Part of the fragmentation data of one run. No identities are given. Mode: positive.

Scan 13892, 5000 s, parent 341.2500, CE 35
ions = [(135.0213, 46), (323.2442, 999)]

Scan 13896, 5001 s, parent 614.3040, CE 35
ions = [(423.4773, 282), (510.3174, 179), (525.3682, 270), (553.5964, 452), (573.0793, 162), (581.4481, 169), (586.6097, 165), (595.5468, 999), (596.4503, 743), (597.4422, 177)]

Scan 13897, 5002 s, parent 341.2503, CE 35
ions = [(135.1488, 47), (323.3045, 999)]

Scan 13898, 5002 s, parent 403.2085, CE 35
ions = [(283.1683, 59), (343.2286, 999), (385.3015, 61), (386.2539, 61)]

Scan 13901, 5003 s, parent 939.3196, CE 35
ions = [(563.6827, 383), (699.3663, 348), (734.5776, 386), (749.4749, 858), (783.3797, 315), (800.8386, 556), (801.4702, 436), (819.3934, 259), (903.1177, 321), (921.3219, 999)]

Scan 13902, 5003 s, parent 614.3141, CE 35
ions = [(313.3109, 174), (484.8849, 170), (546.4827, 209), (554.0060, 236), (572.5049, 200), (577.4263, 337), (583.5853, 313), (585.4673, 199), (595.3149, 999), (596.5202, 911)]

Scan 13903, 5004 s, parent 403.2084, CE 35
ions = [(283.1547, 53), (343.2577, 999), (385.2254, 50), (386.3368, 50)]

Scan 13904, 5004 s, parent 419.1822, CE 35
ions = [(223.1451, 301), (272.2888, 277), (290.2729, 258), (300.2371, 328), (308.2052, 999), (359.2034, 758), (387.2484, 277), (390.2900, 737), (401.3276, 677), (402.2665, 637)]

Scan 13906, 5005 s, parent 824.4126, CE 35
ions = [(329.2419, 52), (481.3809, 43), (641.5244, 48), (659.3179, 62), (677.3311, 54), (713.4387, 118), (731.5340, 70), (788.4410, 329), (805.7956, 251), (806.5573, 999)]

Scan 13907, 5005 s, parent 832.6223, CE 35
ions = [(337.3287, 73), (419.4619, 174), (496.4655, 999)]

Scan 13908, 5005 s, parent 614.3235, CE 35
ions = [(257.8019, 155), (473.7266, 182), (476.6834, 180), (553.7205, 209), (554.4948, 141), (567.4753, 345), (570.6329, 227), (595.3773, 999), (596.3215, 745), (597.3267, 206)]

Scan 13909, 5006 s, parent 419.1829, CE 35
ions = [(223.1829, 393), (272.2105, 393), (300.2081, 463), (308.2266, 999), (359.2271, 752), (387.2424, 290), (390.2726, 742), (400.3196, 296), (401.2854, 712), (402.3298, 792)]

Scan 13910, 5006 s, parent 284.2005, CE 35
ions = [(130.0820, 276), (131.9946, 269), (158.0535, 556), (172.0693, 999), (173.0804, 270), (184.0593, 214), (200.1622, 236), (256.2438, 680), (266.1021, 892), (267.2005, 342)]

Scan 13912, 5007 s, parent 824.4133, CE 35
ions = [(329.2953, 63), (659.2593, 85), (713.4103, 76), (731.3799, 75), (744.6022, 93), (749.6009, 60), (762.6063, 62), (788.4446, 414), (805.8740, 253), (806.5853, 999)]

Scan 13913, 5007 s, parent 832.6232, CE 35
ions = [(337.3376, 48), (419.3680, 144), (496.5140, 999), (814.9636, 43)]

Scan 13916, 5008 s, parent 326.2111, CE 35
ions = [(172.0909, 205), (212.1232, 74), (214.2214, 97), (215.0870, 154), (266.2183, 330), (268.2567, 99), (269.2455, 220), (283.2690, 127), (284.2230, 999), (308.2329, 115)]

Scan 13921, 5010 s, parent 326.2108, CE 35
ions = [(172.0359, 204), (212.1740, 91), (214.2262, 76), (215.0993, 141), (266.2215, 319), (268.1745, 77), (269.1818, 263), (283.3294, 134), (284.2518, 999), (308.2617, 97)]

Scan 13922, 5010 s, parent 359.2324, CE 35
ions = [(206.0893, 66), (268.1724, 120), (300.2367, 999), (314.2529, 127), (324.2750, 61), (325.2467, 63), (327.3078, 222), (340.4006, 71), (341.3665, 300), (342.2799, 380)]

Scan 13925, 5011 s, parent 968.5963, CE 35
ions = [(406.3669, 314), (426.2888, 378), (821.7603, 675), (839.3773, 404), (882.3793, 323), (889.7999, 326), (893.4800, 608), (936.4748, 570), (950.0997, 999), (950.9446, 400)]

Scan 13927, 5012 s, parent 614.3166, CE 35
ions = [(381.1918, 305), (453.3795, 316), (576.6664, 349), (578.2977, 475), (581.4896, 402), (582.4890, 617), (591.9746, 310), (595.4004, 985), (596.2712, 999), (597.5206, 364)]

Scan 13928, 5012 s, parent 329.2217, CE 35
ions = [(172.1019, 298), (186.0762, 387), (191.1419, 411), (229.1752, 910), (230.1766, 999), (231.1160, 410), (270.3228, 370), (284.2504, 467), (310.2734, 373), (311.2328, 302)]

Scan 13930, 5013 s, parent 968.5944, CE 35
ions = [(403.2244, 447), (532.4620, 501), (542.2818, 561), (577.3055, 600), (756.3100, 507), (806.9077, 447), (906.6431, 831), (923.4995, 632), (950.0010, 787), (950.7031, 999)]

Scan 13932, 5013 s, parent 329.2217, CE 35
ions = [(172.1340, 286), (174.0085, 266), (186.0146, 378), (191.1621, 351), (228.9671, 999), (230.1531, 856), (231.1083, 473), (284.2122, 443), (311.2468, 229), (312.2636, 336)]

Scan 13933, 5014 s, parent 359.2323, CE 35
ions = [(206.0545, 94), (268.2130, 104), (300.2335, 999), (310.3676, 62), (314.2621, 121), (324.2909, 75), (327.3659, 224), (331.3043, 64), (341.4090, 250), (342.3849, 407)]

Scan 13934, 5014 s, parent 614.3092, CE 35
ions = [(250.9610, 432), (483.2703, 508), (553.4859, 296), (554.5335, 256), (555.4593, 370), (590.2715, 291), (595.5147, 999), (596.3757, 731), (597.2096, 321), (605.3640, 410)]

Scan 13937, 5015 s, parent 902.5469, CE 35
ions = [(488.3995, 410), (556.2381, 339), (564.3318, 472), (574.2294, 371), (673.5165, 408), (817.9970, 443), (856.6046, 521), (869.7746, 999), (883.6130, 518), (884.6762, 817)]

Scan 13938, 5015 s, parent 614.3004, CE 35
ions = [(228.7524, 228), (255.1742, 260), (384.9283, 212), (481.1090, 231), (538.9998, 215), (553.2181, 282), (568.0882, 321), (583.2147, 211), (595.3196, 390), (596.5776, 999)]

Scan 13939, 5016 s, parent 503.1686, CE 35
ions = [(334.2630, 41), (335.2818, 307), (365.0290, 72), (443.3176, 226), (444.3292, 274), (447.1310, 63), (471.2732, 61), (485.2417, 999)]

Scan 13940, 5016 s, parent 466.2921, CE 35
ions = [(325.3984, 216), (337.3470, 231), (405.9457, 149), (420.2711, 142), (424.6848, 143), (430.2585, 225), (431.1900, 148), (447.7732, 465), (448.3993, 565), (449.1444, 999)]

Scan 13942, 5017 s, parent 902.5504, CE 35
ions = [(711.4731, 424), (755.1690, 389), (812.0668, 381), (823.3560, 391), (842.6452, 400), (869.6776, 386), (874.5715, 358), (883.6348, 999), (885.4763, 623), (888.5871, 572)]

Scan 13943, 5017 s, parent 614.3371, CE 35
ions = [(297.3227, 354), (401.1677, 409), (425.3901, 390), (483.4260, 410), (550.0632, 446), (553.6370, 340), (567.2618, 606), (595.3979, 999), (596.4304, 551), (597.7119, 330)]

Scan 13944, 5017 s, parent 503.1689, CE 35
ions = [(334.2553, 40), (335.2838, 296), (391.1885, 47), (429.4365, 58), (443.4175, 204), (444.3325, 259), (471.3135, 135), (484.7408, 299), (485.4361, 999)]

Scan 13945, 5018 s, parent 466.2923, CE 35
ions = [(293.3412, 99), (320.1718, 102), (325.3461, 205), (386.8957, 148), (405.3984, 167), (431.3116, 156), (434.2273, 305), (447.4502, 540), (448.3473, 984), (449.1310, 999)]

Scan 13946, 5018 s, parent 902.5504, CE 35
ions = [(454.4031, 331), (570.6540, 432), (636.3237, 339), (640.8506, 267), (773.4277, 330), (829.5178, 279), (844.1255, 283), (884.8125, 999), (885.6057, 652), (894.4728, 267)]

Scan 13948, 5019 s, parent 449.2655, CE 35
ions = [(168.9521, 107), (245.2564, 49), (263.3101, 71), (300.2241, 117), (337.3276, 999), (338.3274, 903), (391.3560, 56), (418.3877, 56), (431.2186, 427), (432.1903, 578)]

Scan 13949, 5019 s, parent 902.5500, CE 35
ions = [(295.3093, 251), (297.0968, 494), (454.2084, 999), (570.4177, 905), (609.5902, 287), (685.4919, 330), (711.2106, 295), (859.5159, 290), (884.8782, 576), (885.6161, 584)]

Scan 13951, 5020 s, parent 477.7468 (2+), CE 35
ions = [(284.3122, 186), (300.3152, 235), (356.9446, 158), (361.7557, 173), (404.7379, 483), (413.3571, 999), (440.4144, 506), (460.3274, 112), (469.6223, 139), (825.5953, 121)]

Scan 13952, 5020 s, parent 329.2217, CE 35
ions = [(171.9966, 319), (174.0668, 300), (186.1411, 377), (191.0840, 330), (229.1516, 984), (230.1726, 999), (231.1512, 700), (270.1448, 340), (284.1996, 364), (312.2611, 303)]

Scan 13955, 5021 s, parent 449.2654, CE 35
ions = [(168.9456, 144), (300.3049, 157), (337.3526, 632), (338.3539, 999), (391.4515, 45), (418.1464, 43), (431.1889, 203), (432.2231, 609), (433.3326, 53), (441.2109, 44)]

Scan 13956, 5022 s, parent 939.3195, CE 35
ions = [(389.0972, 294), (488.5106, 294), (615.7103, 382), (773.1256, 304), (819.1940, 341), (864.1864, 360), (877.3751, 999), (878.4606, 355), (907.0226, 559), (908.4443, 447)]

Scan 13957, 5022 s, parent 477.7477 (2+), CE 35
ions = [(284.2353, 165), (300.2155, 261), (356.6681, 132), (361.9717, 187), (404.6586, 547), (413.3513, 999), (440.4237, 390), (460.3768, 116), (469.2691, 199), (825.5378, 109)]

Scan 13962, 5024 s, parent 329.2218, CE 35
ions = [(172.0323, 312), (174.0892, 330), (186.0674, 358), (191.0899, 349), (229.1455, 920), (230.1543, 999), (231.1431, 679), (270.2134, 335), (284.2082, 373), (312.2469, 320)]

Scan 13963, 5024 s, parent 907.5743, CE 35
ions = [(313.3543, 223), (393.1743, 47), (436.2670, 155), (454.1996, 999), (601.5306, 58), (779.5504, 51)]

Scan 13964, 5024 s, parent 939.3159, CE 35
ions = [(626.0646, 487), (639.1937, 848), (660.3551, 432), (747.1151, 362), (809.4940, 518), (837.5469, 426), (881.8649, 389), (902.7371, 357), (908.3936, 474), (921.4002, 999)]

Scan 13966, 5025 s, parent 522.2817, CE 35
ions = [(184.0229, 277), (185.1276, 87), (337.3419, 642), (503.4443, 999), (504.4009, 277)]

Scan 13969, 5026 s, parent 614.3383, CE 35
ions = [(348.0947, 246), (366.2092, 192), (469.9778, 318), (482.8068, 333), (483.4185, 196), (540.6580, 182), (585.5023, 225), (595.3203, 930), (596.5071, 999), (597.5723, 425)]

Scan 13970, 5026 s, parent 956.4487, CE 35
ions = [(583.5408, 122), (713.4905, 101), (809.1942, 135), (826.6521, 999), (827.5649, 377), (877.3900, 142), (894.5049, 467), (895.5287, 662), (937.5576, 583), (938.3769, 453)]

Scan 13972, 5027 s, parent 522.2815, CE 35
ions = [(184.0323, 228), (185.0736, 50), (337.3669, 999), (503.4568, 745), (504.4092, 282)]

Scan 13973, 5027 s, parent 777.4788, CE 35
ions = [(425.4617, 451), (449.2125, 349), (533.4187, 340), (534.5649, 443), (591.4524, 221), (717.0174, 216), (724.9370, 381), (758.7097, 215), (759.4154, 999), (760.1160, 606)]

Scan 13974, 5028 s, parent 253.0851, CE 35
ions = [(151.0498, 992), (185.0892, 236), (197.1359, 205), (207.1723, 526), (211.0356, 163), (217.1098, 214), (225.2214, 910), (235.1773, 999), (238.1080, 260), (253.0817, 376)]

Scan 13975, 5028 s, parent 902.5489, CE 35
ions = [(475.3708, 327), (709.0580, 300), (796.5993, 373), (842.4499, 412), (843.6418, 433), (867.1650, 390), (868.5657, 283), (885.0993, 292), (885.8178, 407), (886.7471, 999)]

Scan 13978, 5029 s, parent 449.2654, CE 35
ions = [(169.0585, 90), (245.2910, 47), (263.2691, 52), (337.2944, 999), (431.2663, 427)]

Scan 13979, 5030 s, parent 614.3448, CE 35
ions = [(423.0685, 277), (426.1993, 373), (539.6071, 371), (540.7121, 430), (575.7636, 305), (581.3670, 385), (582.4653, 373), (595.4268, 999), (596.3397, 861), (597.0575, 255)]

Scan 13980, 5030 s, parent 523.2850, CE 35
ions = [(184.0285, 80), (186.1656, 47), (337.3154, 859), (338.3286, 999), (504.4062, 387), (505.3616, 263)]

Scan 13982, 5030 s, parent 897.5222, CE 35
ions = [(494.0059, 251), (506.7474, 268), (549.4241, 278), (767.9741, 356), (836.5284, 286), (861.5214, 423), (866.9810, 295), (878.6786, 999), (879.4885, 678), (895.5405, 248)]

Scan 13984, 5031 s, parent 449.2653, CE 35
ions = [(168.9603, 77), (263.2613, 58), (337.2990, 999), (431.1134, 432)]

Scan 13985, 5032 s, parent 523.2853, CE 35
ions = [(337.3288, 995), (338.3969, 999), (504.3359, 362), (505.3841, 225)]

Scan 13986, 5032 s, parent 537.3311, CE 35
ions = [(213.0602, 113), (325.1247, 205), (407.4986, 192), (408.4958, 999), (410.4179, 442), (493.4550, 999), (501.5149, 659), (502.5616, 153), (519.3884, 710), (520.3611, 183)]

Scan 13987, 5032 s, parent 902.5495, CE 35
ions = [(446.0083, 424), (451.5238, 327), (454.0081, 328), (455.1741, 632), (499.3946, 288), (727.0082, 303), (828.7707, 387), (840.4396, 347), (886.1515, 999), (886.9703, 756)]

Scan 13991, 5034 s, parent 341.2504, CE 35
ions = [(134.9989, 41), (323.2646, 999)]

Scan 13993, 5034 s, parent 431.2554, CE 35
ions = [(169.0686, 999), (192.9422, 76), (253.1477, 724), (265.2287, 102), (357.1560, 87), (375.4435, 146), (399.4721, 76), (412.4427, 141), (413.3955, 547), (421.8190, 92)]

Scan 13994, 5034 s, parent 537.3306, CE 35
ions = [(281.2480, 115), (291.2965, 66), (307.3188, 89), (325.3638, 108), (408.4388, 869), (493.4139, 999), (501.3922, 695), (502.4760, 172), (519.2901, 549), (520.4535, 196)]

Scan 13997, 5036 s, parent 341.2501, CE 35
ions = [(247.2525, 48), (323.2556, 999)]

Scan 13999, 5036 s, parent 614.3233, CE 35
ions = [(483.0696, 267), (569.4756, 325), (576.9982, 435), (581.8804, 409), (583.3146, 325), (594.9576, 282), (595.7182, 999), (596.5891, 796), (604.3881, 434), (605.1393, 301)]

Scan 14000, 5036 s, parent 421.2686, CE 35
ions = [(320.2602, 999), (375.3263, 63), (389.3608, 778), (402.6753, 92), (403.3493, 451), (404.2848, 98)]

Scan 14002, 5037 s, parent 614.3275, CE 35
ions = [(367.2639, 186), (460.2863, 199), (467.8750, 349), (553.3648, 240), (568.1787, 249), (572.8364, 185), (581.7208, 361), (595.3774, 635), (596.3000, 999), (597.2711, 348)]

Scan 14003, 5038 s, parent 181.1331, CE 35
ions = [(111.0349, 58), (125.0127, 66), (138.0955, 315), (139.0287, 999), (163.0817, 45)]

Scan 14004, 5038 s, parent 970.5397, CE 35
ions = [(593.5348, 376), (756.0890, 587), (782.1980, 579), (797.5317, 379), (895.5320, 411), (914.6479, 423), (920.7658, 525), (934.0399, 999), (951.3540, 410), (952.7845, 429)]

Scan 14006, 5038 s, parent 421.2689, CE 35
ions = [(320.2761, 999), (347.1847, 47), (354.3555, 56), (363.2412, 74), (371.2713, 55), (375.3036, 75), (386.3583, 50), (389.2945, 743), (403.1520, 564), (404.3066, 84)]

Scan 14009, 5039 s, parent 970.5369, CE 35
ions = [(397.4202, 822), (483.9226, 486), (589.4075, 449), (789.9180, 413), (830.9984, 426), (842.3092, 495), (924.4780, 537), (952.2700, 999), (952.8828, 743), (954.5220, 427)]

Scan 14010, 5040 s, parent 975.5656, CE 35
ions = [(521.4030, 316), (678.9470, 457), (713.2290, 376), (723.6525, 579), (815.5904, 595), (851.1041, 362), (891.2127, 651), (943.5874, 730), (956.7159, 622), (957.8147, 999)]

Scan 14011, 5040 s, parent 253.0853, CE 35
ions = [(129.0195, 98), (151.0546, 999), (193.0508, 95), (195.1032, 173), (207.0553, 203), (211.2231, 145), (217.1108, 217), (225.2288, 413), (235.1580, 676), (238.0780, 139)]

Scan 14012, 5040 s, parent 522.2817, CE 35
ions = [(337.3414, 531), (338.4083, 839), (339.3481, 999), (425.4216, 41), (505.3317, 175), (506.3037, 282), (515.0536, 73)]

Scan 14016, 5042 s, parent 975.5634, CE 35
ions = [(444.4501, 517), (630.1579, 518), (651.8524, 588), (675.4101, 464), (731.7145, 604), (813.4520, 543), (815.6102, 506), (937.2097, 613), (957.0191, 999), (957.7386, 677)]

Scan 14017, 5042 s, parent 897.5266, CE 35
ions = [(597.3797, 395), (718.9128, 469), (720.4913, 411), (741.3852, 493), (749.6854, 320), (861.9795, 628), (867.3769, 387), (879.3023, 999), (880.0702, 428), (891.2110, 357)]

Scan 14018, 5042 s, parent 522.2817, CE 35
ions = [(337.2706, 736), (338.3083, 999), (352.2803, 54), (396.3505, 46), (452.4697, 66), (478.4708, 46), (480.8091, 43), (482.7999, 48), (505.4031, 231), (506.3956, 598)]

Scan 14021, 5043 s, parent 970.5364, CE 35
ions = [(527.2927, 509), (652.3452, 428), (729.6351, 301), (780.4543, 435), (842.4666, 270), (907.3815, 330), (910.4775, 311), (912.0591, 539), (940.5772, 251), (953.5688, 999)]

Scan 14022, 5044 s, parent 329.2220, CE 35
ions = [(186.1114, 401), (191.0360, 315), (229.1251, 777), (230.2209, 999), (231.2245, 416), (270.2513, 357), (284.2372, 436), (310.2514, 549), (311.2589, 375), (312.2279, 297)]

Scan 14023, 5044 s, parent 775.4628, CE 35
ions = [(515.5078, 43), (516.4117, 45), (533.3785, 999), (757.7452, 72)]

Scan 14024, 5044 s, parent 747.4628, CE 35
ions = [(345.3593, 114), (535.3919, 515), (549.6089, 76), (600.4709, 45), (601.5385, 46), (618.5374, 999), (664.5637, 80), (703.5927, 45), (729.3293, 109)]

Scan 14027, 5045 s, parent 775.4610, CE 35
ions = [(533.4162, 999), (757.5682, 92)]

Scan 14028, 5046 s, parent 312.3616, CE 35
ions = [(188.1253, 127), (240.0834, 101), (268.7025, 143), (276.3173, 221), (280.2711, 137), (284.1273, 165), (294.2890, 999), (295.2770, 267), (296.1475, 129), (303.0347, 97)]

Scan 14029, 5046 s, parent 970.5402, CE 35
ions = [(485.3058, 335), (511.0951, 431), (569.2241, 325), (611.2966, 370), (679.2726, 410), (713.2866, 583), (842.8927, 558), (843.4983, 453), (935.5506, 448), (953.6248, 999)]

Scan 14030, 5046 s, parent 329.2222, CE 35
ions = [(186.1494, 389), (191.0995, 275), (229.1221, 999), (230.1740, 828), (231.1302, 480), (270.3236, 338), (284.3065, 397), (310.3359, 497), (311.2834, 628), (312.3456, 299)]

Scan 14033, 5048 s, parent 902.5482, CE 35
ions = [(560.2563, 364), (796.3636, 278), (797.4484, 679), (809.6629, 290), (815.3282, 999), (847.4280, 283), (870.6144, 347), (880.3788, 276), (883.6392, 503), (884.3436, 331)]

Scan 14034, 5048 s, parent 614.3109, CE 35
ions = [(295.1172, 196), (526.2640, 168), (553.5114, 192), (567.7410, 281), (578.5366, 201), (582.3077, 205), (585.4854, 148), (595.4588, 999), (596.4432, 361), (597.4994, 192)]

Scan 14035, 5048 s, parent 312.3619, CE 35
ions = [(254.1666, 61), (266.2352, 74), (270.2369, 117), (271.0258, 120), (284.2133, 261), (289.6947, 64), (294.1754, 999), (295.3619, 72), (303.1172, 69), (303.8801, 98)]

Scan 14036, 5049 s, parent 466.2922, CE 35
ions = [(317.9309, 152), (337.3401, 188), (378.2974, 166), (402.9632, 167), (405.3468, 133), (429.7455, 245), (447.4382, 518), (448.3182, 678), (449.1651, 999), (457.2714, 190)]

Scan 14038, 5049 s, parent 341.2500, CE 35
ions = [(149.1375, 72), (177.1316, 258), (227.2140, 67), (244.2491, 69), (245.1133, 370), (259.1804, 61), (286.9894, 72), (307.2716, 66), (324.3848, 564), (325.2881, 999)]

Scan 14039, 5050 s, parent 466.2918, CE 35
ions = [(314.2167, 97), (337.2224, 130), (407.3839, 105), (422.1404, 99), (430.3095, 140), (438.3673, 98), (447.3336, 205), (448.1674, 491), (448.9364, 999), (457.3836, 134)]

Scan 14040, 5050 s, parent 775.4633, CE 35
ions = [(516.4335, 69), (533.3369, 999), (534.4817, 628), (757.4618, 42), (758.4808, 76)]

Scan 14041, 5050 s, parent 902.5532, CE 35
ions = [(643.7011, 339), (659.5058, 315), (699.4219, 342), (772.9777, 309), (773.8237, 462), (796.8912, 320), (797.6039, 588), (815.3385, 549), (856.7523, 314), (884.4909, 999)]

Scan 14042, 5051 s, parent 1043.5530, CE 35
ions = [(499.5843, 644), (500.5887, 515), (576.3390, 744), (596.5947, 499), (813.5071, 482), (863.3926, 777), (989.0693, 469), (997.5699, 816), (1007.6534, 860), (1011.8198, 999)]

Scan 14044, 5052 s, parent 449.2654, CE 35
ions = [(168.9832, 123), (187.0305, 181), (205.0537, 64), (263.3008, 65), (300.2408, 182), (337.2962, 945), (338.3828, 999), (391.3803, 81), (431.2305, 448), (432.2048, 563)]

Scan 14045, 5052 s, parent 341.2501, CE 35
ions = [(149.0667, 68), (163.1245, 58), (177.1642, 208), (227.0833, 56), (243.1537, 83), (245.1323, 442), (259.1078, 76), (269.2554, 49), (324.2812, 399), (325.3143, 999)]

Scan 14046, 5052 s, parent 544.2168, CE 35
ions = [(191.1589, 220), (208.0571, 899), (241.2046, 938), (268.9571, 218), (301.0132, 999), (457.4130, 368), (477.0408, 208), (509.1780, 256), (525.4088, 180), (526.5624, 617)]

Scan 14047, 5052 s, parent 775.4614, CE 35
ions = [(336.1237, 43), (516.3916, 55), (517.3231, 42), (533.3854, 999), (534.3830, 619), (757.7948, 44), (758.6043, 63)]

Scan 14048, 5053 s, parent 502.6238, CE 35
ions = [(258.1435, 76), (334.2010, 551), (335.2391, 662), (346.8932, 79), (364.3757, 72), (365.2163, 81), (366.2785, 129), (470.1192, 107), (484.3644, 999), (485.4324, 597)]

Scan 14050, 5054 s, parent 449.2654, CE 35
ions = [(169.0558, 99), (187.0514, 104), (205.0597, 68), (264.2668, 81), (300.2031, 128), (337.3734, 612), (338.3147, 999), (406.1558, 77), (431.3718, 364), (432.3899, 518)]

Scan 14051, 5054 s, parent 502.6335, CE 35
ions = [(334.2735, 440), (335.2163, 207), (366.2573, 113), (384.7133, 106), (441.3867, 117), (470.4187, 114), (471.2155, 94), (482.1139, 94), (484.2946, 999), (485.3327, 520)]

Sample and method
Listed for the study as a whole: Petroselinum crispum, blank sample
MS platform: LTQ-FT (Thermo Fisher Scientific)
This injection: tissue: root; organism: Petroselinum crispum; treatment: cultivation shelf grown; cultivar: Paramount
Dataset: LC-MS analysis of parsley
